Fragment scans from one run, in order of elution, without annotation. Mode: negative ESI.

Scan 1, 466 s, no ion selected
Ion m/z	RA
656.2500	27
650.3333	56
647.8345	87
646.7789	60
621.4167	17
594.4167	29
592.6668	72
588.2538	19
565.3681	585
564.4904	999
551.5163	110
550.4811	970
537.1667	39
536.5868	70
530.5938	32
511.4167	21

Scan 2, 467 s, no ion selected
Ion m/z	RA
693.5000	21
674.8333	45
665.3333	19
647.1667	33
646.6662	89
638.7500	10
633.6667	55
622.6845	49
618.7505	41
565.4167	64
564.4307	999
553.7500	13
551.4328	100
550.6957	288
550.1827	606

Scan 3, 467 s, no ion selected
Ion m/z	RA
677.4196	129
649.3348	185
646.5211	235
633.7511	73
625.6670	101
620.4179	99
611.5869	215
592.4524	46
565.5212	213
564.3917	945
562.7523	63
551.6304	336
550.3254	999
541.3333	31
537.5833	59
536.6038	195
530.5010	77

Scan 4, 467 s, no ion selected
Ion m/z	RA
674.5833	70
662.6678	98
658.4188	115
651.4167	74
647.7513	100
646.6904	326
603.2500	91
597.2508	32
594.5000	62
585.0833	78
565.6548	380
564.4364	999
554.3354	148
551.6213	99
550.4539	229

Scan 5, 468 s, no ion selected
Ion m/z	RA
647.4608	53
592.6667	10
586.2560	42
573.0837	17
567.4219	12
566.6667	10
565.5219	420
564.3739	999
556.1667	20
551.5587	49
550.3768	267

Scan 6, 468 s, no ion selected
Ion m/z	RA
660.5018	34
646.6081	112
620.5061	32
593.6667	17
565.6671	49
564.4810	999
551.7500	16
551.1423	195
550.4888	589

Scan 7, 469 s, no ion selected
Ion m/z	RA
699.1151	23
694.3342	49
675.3884	145
674.4167	69
664.8333	70
646.7811	100
565.4466	186
564.4679	835
562.7500	22
551.5712	287
550.3851	999
537.5833	14
536.5213	144
503.1667	69

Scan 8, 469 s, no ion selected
Ion m/z	RA
648.5833	19
646.6718	195
613.6754	107
606.8365	63
592.8367	15
565.3603	74
564.3475	999
563.3333	35
554.4187	29
551.3376	215
550.4117	608
539.4220	32
525.3333	33

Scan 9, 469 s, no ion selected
Ion m/z	RA
648.6667	29
646.4778	420
634.3389	38
606.5833	25
592.4457	99
565.4700	314
564.4962	999
563.7500	16
560.1667	13
551.5507	120
550.4529	510

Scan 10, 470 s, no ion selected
Ion m/z	RA
676.3369	55
667.0872	16
666.5409	51
663.6672	125
646.4940	90
634.9167	13
631.4210	55
620.8335	85
611.3333	59
566.5013	97
565.3965	250
564.4868	999
551.3569	135
550.4199	520

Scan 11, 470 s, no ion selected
Ion m/z	RA
649.6667	75
646.5282	751
621.6929	281
603.5833	36
592.6020	104
566.5068	195
565.4044	367
564.5356	950
563.2510	218
562.5851	44
555.4179	291
552.4882	87
551.5297	146
550.3876	999
539.5833	85
537.5001	179
536.5833	96
513.3412	293

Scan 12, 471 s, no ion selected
Ion m/z	RA
693.3333	19
679.4175	88
660.5906	76
647.7500	80
646.6496	104
618.8419	103
566.6671	33
565.3936	256
564.4456	999
554.6667	26
553.6667	11
551.7021	98
550.3411	381
536.6310	76

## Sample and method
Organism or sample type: Mus musculus
Acquired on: TSQ Altis
Run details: treatment: PLX5622 diet (microglial depletion); material: cerebrum (brain); chromatography: None (Direct infusion); sample source: Cerebrum
Dataset: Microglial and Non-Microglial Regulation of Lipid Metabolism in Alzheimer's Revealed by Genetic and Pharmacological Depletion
